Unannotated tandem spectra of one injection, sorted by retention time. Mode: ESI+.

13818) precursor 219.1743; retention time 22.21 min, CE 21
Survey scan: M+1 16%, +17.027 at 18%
mz_array = [219.174,178.922,181.857,91.936]
intensity_array = [100,3,3,3]

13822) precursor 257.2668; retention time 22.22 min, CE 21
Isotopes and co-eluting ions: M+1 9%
mz_array = [257.267,195.013,196.005,81.919,208.189,172.032,233.885]
intensity_array = [100,6,4,2,2,2,2]

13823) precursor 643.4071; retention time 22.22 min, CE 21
mz_array = [643.407,177.112,221.139,199.125,295.033,261.268]
intensity_array = [100,14,12,9,7,6]

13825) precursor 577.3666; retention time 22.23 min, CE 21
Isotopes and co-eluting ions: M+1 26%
mz_array = [577.367,133.086,177.112,568.853,424.415,301.155,507.951,167.055]
intensity_array = [100,26,16,11,8,8,8,8]

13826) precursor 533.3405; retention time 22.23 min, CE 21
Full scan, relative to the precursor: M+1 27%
mz_array = [533.341,203.085,133.086,524.829,177.113,439.949,409.970,187.228]
intensity_array = [100,40,28,19,15,10,10,9]

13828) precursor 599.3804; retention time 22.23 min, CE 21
mz_array = [599.379,133.086,177.112,590.868,591.365,464.255,353.306,464.301,323.365,140.090]
intensity_array = [100,23,12,12,8,7,7,7,6,6]

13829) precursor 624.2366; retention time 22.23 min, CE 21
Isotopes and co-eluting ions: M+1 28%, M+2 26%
mz_array = [624.237,295.103,221.085,369.123,452.920,143.952,430.748,114.895,88.113,248.768]
intensity_array = [100,81,60,55,48,45,43,41,40,40]

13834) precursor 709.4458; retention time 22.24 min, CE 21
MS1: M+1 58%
mz_array = [709.444,351.749,694.815,524.596,642.050,164.929,444.681,215.934]
intensity_array = [100,11,9,9,8,8,8,8]

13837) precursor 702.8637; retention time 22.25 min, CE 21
mz_array = [158.964,222.237,152.200,120.939,319.216,128.068]
intensity_array = [100,69,68,62,61,58]

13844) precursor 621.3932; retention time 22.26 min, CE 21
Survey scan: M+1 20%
mz_array = [621.393,133.086,221.138,177.112,189.209,466.068]
intensity_array = [100,25,14,13,9,8]

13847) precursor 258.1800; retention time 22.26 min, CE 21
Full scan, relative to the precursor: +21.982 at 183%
mz_array = [258.179,226.217,196.005]
intensity_array = [100,13,12]

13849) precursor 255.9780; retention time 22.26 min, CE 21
mz_array = [194.009,120.003,125.107]
intensity_array = [100,15,9]

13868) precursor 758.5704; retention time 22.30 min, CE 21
mz_array = [184.073,758.570,299.061,281.051,355.070,429.088,415.036,359.028,341.018,503.107,221.084,149.045,430.089,300.062]
intensity_array = [100,56,49,27,24,21,21,16,14,13,12,11,8,8]

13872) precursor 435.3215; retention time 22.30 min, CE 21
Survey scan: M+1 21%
mz_array = [109.843,86.974,397.704,53.938,171.977,67.960]
intensity_array = [100,96,90,87,82,74]

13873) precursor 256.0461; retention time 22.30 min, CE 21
mz_array = [256.046,194.009,120.003,125.107]
intensity_array = [100,64,9,5]

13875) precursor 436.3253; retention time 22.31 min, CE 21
mz_array = [164.920,300.896,203.084,56.083,106.976,201.898,111.918]
intensity_array = [100,38,26,25,23,20,19]

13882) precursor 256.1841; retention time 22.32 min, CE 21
mz_array = [256.184,194.009,120.003,88.076,157.079]
intensity_array = [100,8,1,1,1]

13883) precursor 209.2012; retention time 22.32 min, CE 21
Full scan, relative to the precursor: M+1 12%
mz_array = [209.201,149.023]
intensity_array = [100,2]

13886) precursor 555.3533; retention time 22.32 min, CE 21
mz_array = [555.354,133.086,380.079,230.219,252.984,221.867]
intensity_array = [100,24,17,13,13,12]

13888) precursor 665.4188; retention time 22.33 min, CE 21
mz_array = [665.420,221.139,164.964,521.087,194.217]
intensity_array = [100,27,23,22,22]

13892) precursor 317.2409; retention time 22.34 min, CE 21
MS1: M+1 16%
mz_array = [102.128,120.003,180.895,133.106,70.079,92.920]
intensity_array = [100,43,34,21,19,19]

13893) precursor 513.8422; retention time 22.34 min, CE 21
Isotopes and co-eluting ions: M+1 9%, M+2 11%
mz_array = [260.105,91.097,107.051,337.931,101.867,227.284,294.824,68.919,245.204,211.807]
intensity_array = [100,94,91,83,82,77,74,74,70,65]

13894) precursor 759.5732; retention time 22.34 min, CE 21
mz_array = [184.073,759.573,299.062,281.050,355.070,359.028,300.063,149.045,430.089,429.088,360.029,225.044,415.039,341.017]
intensity_array = [100,58,32,21,17,15,14,12,11,11,11,11,10,10]

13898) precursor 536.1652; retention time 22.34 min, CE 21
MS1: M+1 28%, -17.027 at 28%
mz_array = [203.085,536.166,299.062,503.104,435.164,238.284,165.939]
intensity_array = [100,32,30,15,13,13,12]

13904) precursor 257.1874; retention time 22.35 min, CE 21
mz_array = [257.188,195.013,194.010,196.005,245.995,192.864,246.976,60.039]
intensity_array = [100,8,3,2,2,2,2,2]

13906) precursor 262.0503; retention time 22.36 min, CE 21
mz_array = [164.921,58.944,69.088]
intensity_array = [100,49,42]

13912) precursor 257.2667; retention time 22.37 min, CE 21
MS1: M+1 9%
mz_array = [257.267,195.012,196.005,113.842,131.836,87.983,214.191]
intensity_array = [100,4,3,2,2,2,2]

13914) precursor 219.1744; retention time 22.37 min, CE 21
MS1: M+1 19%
mz_array = [219.174,202.963,168.067]
intensity_array = [100,4,3]

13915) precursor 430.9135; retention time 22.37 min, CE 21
mz_array = [158.964,98.984,294.878,115.151,133.086,82.108,192.242,223.931,282.866,238.035,231.228,228.228,66.935,231.013]
intensity_array = [100,18,17,16,16,16,15,15,15,15,15,14,13,13]

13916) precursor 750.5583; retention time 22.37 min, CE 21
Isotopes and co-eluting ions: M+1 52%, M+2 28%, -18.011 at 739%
mz_array = [88.112,750.560,655.059,440.933,227.968,153.187,238.055,246.307]
intensity_array = [100,35,14,12,12,11,11,11]

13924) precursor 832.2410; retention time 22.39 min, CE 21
mz_array = [832.240,355.070,299.061,281.052,221.084,239.095,347.291,177.183,437.309]
intensity_array = [100,51,12,9,8,6,6,6,5]

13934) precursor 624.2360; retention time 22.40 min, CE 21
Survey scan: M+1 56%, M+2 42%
mz_array = [624.236,295.103,239.095,369.120,128.882,567.442,239.825,260.021,71.028,108.860,100.120,87.106]
intensity_array = [100,47,39,37,32,32,30,30,29,27,26,26]

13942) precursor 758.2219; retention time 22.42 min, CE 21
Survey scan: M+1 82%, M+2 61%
mz_array = [758.221,184.073,299.061,202.078,355.070,281.051,429.088,415.035,359.028,503.106,341.017,221.084,149.045,167.056]
intensity_array = [100,40,26,24,18,16,15,13,12,11,9,7,6,4]

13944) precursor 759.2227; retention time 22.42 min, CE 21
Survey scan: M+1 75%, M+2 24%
mz_array = [759.222,184.073,299.063,504.107,300.062,430.089,355.070,416.037,359.027,356.071,281.051,149.045,282.052,429.090]
intensity_array = [100,60,19,12,11,10,9,7,7,7,7,7,6,5]

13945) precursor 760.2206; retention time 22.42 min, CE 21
mz_array = [184.073,760.221,202.078,299.061,281.051,149.045,505.107,283.048,431.087,417.035,361.027]
intensity_array = [100,39,14,6,4,3,3,3,3,2,2]

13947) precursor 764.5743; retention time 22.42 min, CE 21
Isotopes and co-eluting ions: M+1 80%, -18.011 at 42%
mz_array = [102.128,202.078,764.574,266.940,538.021,357.271,183.093,130.055,150.125]
intensity_array = [100,60,32,9,9,8,8,8,7]

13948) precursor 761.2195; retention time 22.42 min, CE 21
mz_array = [184.073,761.220,202.078,185.077,301.061]
intensity_array = [100,19,11,5,2]

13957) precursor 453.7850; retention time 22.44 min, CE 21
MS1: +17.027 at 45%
mz_array = [202.077,363.789,318.793,203.083,169.110,394.307,302.336,157.951,146.089,182.865]
intensity_array = [100,42,33,29,19,19,18,18,17,17]

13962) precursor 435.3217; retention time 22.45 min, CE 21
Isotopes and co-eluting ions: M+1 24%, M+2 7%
mz_array = [87.195,198.483,61.373,294.457,228.636,153.957,51.857,113.039,183.624,108.261,61.072,54.579,110.746]
intensity_array = [100,99,99,95,90,86,86,85,85,85,83,82,81]

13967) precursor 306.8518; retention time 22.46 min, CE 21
mz_array = [306.852,164.921,59.004,52.064,103.060,191.803,224.136,50.061,137.016,213.976]
intensity_array = [100,82,12,11,11,11,11,10,10,10]

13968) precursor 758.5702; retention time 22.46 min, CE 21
mz_array = [184.073,758.567,299.061,281.051,359.028,429.088,415.035,503.107,355.069,341.018,221.084,149.045,300.062,239.095]
intensity_array = [100,46,39,24,20,19,18,16,16,12,12,11,9,7]

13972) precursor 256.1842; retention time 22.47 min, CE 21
mz_array = [256.184,194.009,203.085,88.076,125.107]
intensity_array = [100,10,2,1,1]

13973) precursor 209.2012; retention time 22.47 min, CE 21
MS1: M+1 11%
mz_array = [209.201,149.023,117.855,161.023,89.084,49.020,97.011]
intensity_array = [100,2,1,1,1,1,1]

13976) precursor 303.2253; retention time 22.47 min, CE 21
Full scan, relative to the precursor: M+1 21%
mz_array = [102.128,257.828,176.835,98.104,157.853]
intensity_array = [100,25,25,23,23]

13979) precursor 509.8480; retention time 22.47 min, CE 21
mz_array = [202.066,366.206,233.872,123.043,274.753]
intensity_array = [100,70,70,65,63]

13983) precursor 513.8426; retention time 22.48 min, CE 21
mz_array = [512.148,483.899,294.345,320.077,89.060,152.826,236.272,459.843,204.809]
intensity_array = [100,82,81,81,80,78,78,76,75]

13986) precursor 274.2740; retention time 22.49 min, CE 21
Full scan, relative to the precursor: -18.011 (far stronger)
mz_array = [274.274,125.930,145.904]
intensity_array = [100,8,7]

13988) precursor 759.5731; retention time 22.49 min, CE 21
mz_array = [184.073,299.062,759.569,355.071,281.051,149.045,504.107,360.030,416.036,300.062,359.028,415.036,221.084,505.104]
intensity_array = [100,65,61,35,35,33,33,32,30,29,26,25,23,21]

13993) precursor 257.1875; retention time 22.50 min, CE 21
mz_array = [257.188,195.013,203.812,196.005,224.848,172.892,85.884]
intensity_array = [100,8,4,4,3,3,3]

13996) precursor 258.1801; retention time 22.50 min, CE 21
mz_array = [258.178,196.005,226.217,89.892,59.969]
intensity_array = [100,35,19,14,13]

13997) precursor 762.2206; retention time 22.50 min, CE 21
mz_array = [184.073,762.222,203.085,185.077,577.518,626.273,673.831,222.955]
intensity_array = [100,59,54,26,13,10,9,8]

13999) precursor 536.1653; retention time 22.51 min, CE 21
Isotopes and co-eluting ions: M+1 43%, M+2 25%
mz_array = [299.063,536.164,430.041,299.082,475.130,375.988,153.998,320.749,490.289,363.923]
intensity_array = [100,81,56,55,55,53,53,48,46,46]

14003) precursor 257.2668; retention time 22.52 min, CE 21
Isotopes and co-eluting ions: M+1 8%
mz_array = [257.267,195.012,196.004]
intensity_array = [100,5,4]

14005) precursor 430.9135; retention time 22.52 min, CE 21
mz_array = [203.085,158.964,98.984,294.878,351.180,97.099,168.039,164.953,345.888]
intensity_array = [100,82,27,23,19,17,17,16,15]

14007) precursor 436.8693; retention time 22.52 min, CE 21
mz_array = [203.086,164.921,99.964,183.802,99.088,75.886,137.049,52.064,60.965]
intensity_array = [100,42,24,22,20,20,19,18,18]

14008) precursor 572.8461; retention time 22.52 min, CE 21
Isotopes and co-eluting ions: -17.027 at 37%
mz_array = [203.085,300.894,93.037,368.285,109.065,422.296]
intensity_array = [100,14,14,14,13,13]

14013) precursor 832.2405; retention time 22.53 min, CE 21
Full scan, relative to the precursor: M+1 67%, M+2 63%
mz_array = [832.239,355.070,299.062,281.051,415.037,221.085,429.089,718.210,239.095,225.044,124.094,164.173,359.033,746.485]
intensity_array = [100,52,18,10,10,9,8,7,7,6,6,6,6,6]

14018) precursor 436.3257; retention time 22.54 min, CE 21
mz_array = [164.921,300.895,369.996,224.266,184.101,75.997]
intensity_array = [100,38,33,33,31,28]

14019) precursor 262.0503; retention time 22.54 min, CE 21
mz_array = [164.921,182.990,60.971,156.060,210.763,53.998,184.159]
intensity_array = [100,65,62,62,61,57,55]

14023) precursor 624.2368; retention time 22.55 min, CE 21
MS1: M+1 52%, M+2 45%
mz_array = [624.236,295.103,239.094,221.084,95.863,96.011,296.695,85.110,522.462]
intensity_array = [100,52,43,37,35,35,31,29,29]

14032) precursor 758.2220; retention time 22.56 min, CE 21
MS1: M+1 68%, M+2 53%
mz_array = [758.221,299.062,415.035,281.051,359.030,429.089,503.107,184.073,149.045,355.070,221.085,341.018,225.043,239.095]
intensity_array = [100,24,14,13,12,11,11,11,11,10,7,7,6,4]

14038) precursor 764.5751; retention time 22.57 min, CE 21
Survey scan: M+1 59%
mz_array = [102.128,459.101,492.958,132.028,285.222,248.048,164.149]
intensity_array = [100,39,37,32,32,32,30]

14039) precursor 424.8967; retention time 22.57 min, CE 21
mz_array = [158.964,424.896,109.843,298.334,415.765,173.139,128.086,109.044]
intensity_array = [100,79,45,43,42,39,38,37]

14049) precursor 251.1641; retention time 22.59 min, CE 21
mz_array = [251.164,223.075,90.934]
intensity_array = [100,20,11]

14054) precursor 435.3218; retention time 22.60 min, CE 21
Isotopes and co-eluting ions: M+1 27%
mz_array = [203.085,417.436,255.024,160.878]
intensity_array = [100,21,20,20]

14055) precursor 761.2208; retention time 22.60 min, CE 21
mz_array = [184.073,761.221,301.060,329.720,430.089,86.053,357.333,521.296,531.652,471.656]
intensity_array = [100,56,7,6,5,5,5,5,5,5]

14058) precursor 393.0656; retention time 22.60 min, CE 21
mz_array = [203.085,149.023,150.027,71.086,167.034,92.041,367.187,366.934,60.905,125.842]
intensity_array = [100,70,53,22,20,16,16,16,15,13]

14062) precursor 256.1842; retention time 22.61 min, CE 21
mz_array = [256.184,194.009,157.080,88.076,94.114,228.212,174.106]
intensity_array = [100,12,1,1,1,1,1]

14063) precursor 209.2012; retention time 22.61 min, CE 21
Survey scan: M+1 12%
mz_array = [209.201,149.023,153.055,152.811]
intensity_array = [100,2,1,1]

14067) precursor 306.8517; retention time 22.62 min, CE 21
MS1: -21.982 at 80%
mz_array = [306.852,164.921,202.078,227.970,69.963,60.996,179.970,304.160]
intensity_array = [100,90,88,18,14,14,13,13]

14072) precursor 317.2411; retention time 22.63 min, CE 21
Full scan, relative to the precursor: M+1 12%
mz_array = [202.078,102.128,219.280,203.082,299.163,143.935,286.007,111.898]
intensity_array = [100,62,17,16,16,15,14,14]

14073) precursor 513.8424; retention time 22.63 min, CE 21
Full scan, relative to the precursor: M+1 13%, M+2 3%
mz_array = [202.077,283.428,100.957,79.463,334.123]
intensity_array = [100,23,22,21,21]

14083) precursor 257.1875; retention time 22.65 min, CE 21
mz_array = [257.187,202.077,195.012,136.854,165.002,72.104]
intensity_array = [100,31,10,6,5,5]

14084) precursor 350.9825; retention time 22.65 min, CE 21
mz_array = [202.078,309.943,350.983,291.932,267.896,203.086,172.910,188.128]
intensity_array = [100,94,39,39,27,23,22,22]

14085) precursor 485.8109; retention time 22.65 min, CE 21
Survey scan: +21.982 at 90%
mz_array = [202.078,280.906,242.759,56.956,383.443,261.023,292.183,222.943,91.031]
intensity_array = [100,17,15,14,14,14,14,13,13]

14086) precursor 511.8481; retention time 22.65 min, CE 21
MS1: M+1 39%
mz_array = [202.078,203.082,65.940,120.867,500.882,73.034,439.333,402.800]
intensity_array = [100,26,25,25,23,22,21,20]

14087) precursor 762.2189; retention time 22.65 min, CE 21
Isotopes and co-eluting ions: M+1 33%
mz_array = [202.078,762.221,184.073,577.519,164.151,281.888,153.064,203.082,216.840,81.894,283.750]
intensity_array = [100,93,58,33,20,17,17,17,16,16,15]

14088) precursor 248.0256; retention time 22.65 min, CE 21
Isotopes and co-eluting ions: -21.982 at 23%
mz_array = [248.025,202.078,174.973,164.951,106.917,158.967,142.997]
intensity_array = [100,34,18,6,5,5,5]

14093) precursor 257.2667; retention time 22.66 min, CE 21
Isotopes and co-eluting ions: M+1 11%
mz_array = [257.267,131.028,250.873]
intensity_array = [100,4,4]

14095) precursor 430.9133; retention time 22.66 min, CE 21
mz_array = [158.964,98.984,208.954,360.130,235.198,182.996,93.889,132.039]
intensity_array = [100,50,43,41,40,37,35,35]

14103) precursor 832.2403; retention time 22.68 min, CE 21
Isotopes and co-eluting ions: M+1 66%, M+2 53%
mz_array = [832.239,355.070,299.062,221.084,281.051,359.030,149.045,415.040,285.010,454.862,341.017,694.810,172.161,218.843]
intensity_array = [100,52,19,14,10,9,8,8,7,7,7,6,6,6]

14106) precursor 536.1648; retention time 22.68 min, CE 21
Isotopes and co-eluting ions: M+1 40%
mz_array = [203.085,536.166,299.062,356.388,382.459,60.948,365.940,150.944]
intensity_array = [100,63,27,22,20,20,19,19]

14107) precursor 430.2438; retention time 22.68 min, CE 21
mz_array = [158.964,430.244,294.974,104.008,87.873]
intensity_array = [100,74,35,35,29]

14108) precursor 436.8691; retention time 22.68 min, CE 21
mz_array = [164.921,300.896,68.884,167.073,73.055,227.144,116.122,58.899]
intensity_array = [100,58,36,35,35,34,32,32]

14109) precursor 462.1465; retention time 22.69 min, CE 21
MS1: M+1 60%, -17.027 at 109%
mz_array = [305.873,123.839,333.363,81.919,163.978,221.246,116.052,158.087]
intensity_array = [100,93,89,89,84,83,81,81]

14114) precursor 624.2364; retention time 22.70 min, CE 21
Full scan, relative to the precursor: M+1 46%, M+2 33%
mz_array = [624.232,592.052,148.147,239.095,343.162]
intensity_array = [100,44,41,39,34]

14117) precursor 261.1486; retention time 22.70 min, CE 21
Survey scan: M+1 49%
mz_array = [261.148,153.880,69.930]
intensity_array = [100,55,52]

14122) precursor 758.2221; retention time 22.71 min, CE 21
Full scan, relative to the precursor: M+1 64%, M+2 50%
mz_array = [758.222,299.062,184.073,281.051,359.028,429.088,355.071,503.106,415.037,341.019,221.084,239.095,149.045,225.043]
intensity_array = [100,28,20,14,12,12,11,9,8,8,7,7,7,5]

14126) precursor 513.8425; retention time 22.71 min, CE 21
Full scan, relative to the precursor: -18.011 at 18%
mz_array = [305.799,68.012,224.233,509.794,371.415,60.078,402.873,314.931,252.929,117.054,110.958,246.968]
intensity_array = [100,92,92,91,90,88,87,87,84,79,76,75]

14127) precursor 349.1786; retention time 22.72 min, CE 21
mz_array = [274.804,141.878,197.159,136.029,221.939,248.036]
intensity_array = [100,95,91,88,88,86]

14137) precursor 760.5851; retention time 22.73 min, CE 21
mz_array = [184.073,760.582,299.062,281.052,431.087,301.060,149.045,300.062,415.039,505.101,221.085,225.043,328.401,429.087]
intensity_array = [100,66,55,30,25,24,23,22,17,17,17,16,15,14]

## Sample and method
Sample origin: Homo sapiens; human cytomegalovirus
Acquired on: Thermo Orbitrap Exploris 240
Study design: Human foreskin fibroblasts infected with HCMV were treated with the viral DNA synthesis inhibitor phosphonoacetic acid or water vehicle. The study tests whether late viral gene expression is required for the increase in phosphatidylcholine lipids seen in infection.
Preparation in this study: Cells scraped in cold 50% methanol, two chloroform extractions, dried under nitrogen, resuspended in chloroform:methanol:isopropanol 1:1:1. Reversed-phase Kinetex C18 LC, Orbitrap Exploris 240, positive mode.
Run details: strain: primary human foreskin fibroblasts (HFF); treatment: HCMV infection with vehicle (water); method: positive mode, reversed phase C18; material: cultured primary fibroblast cells; time: 72 hours post infection
Project: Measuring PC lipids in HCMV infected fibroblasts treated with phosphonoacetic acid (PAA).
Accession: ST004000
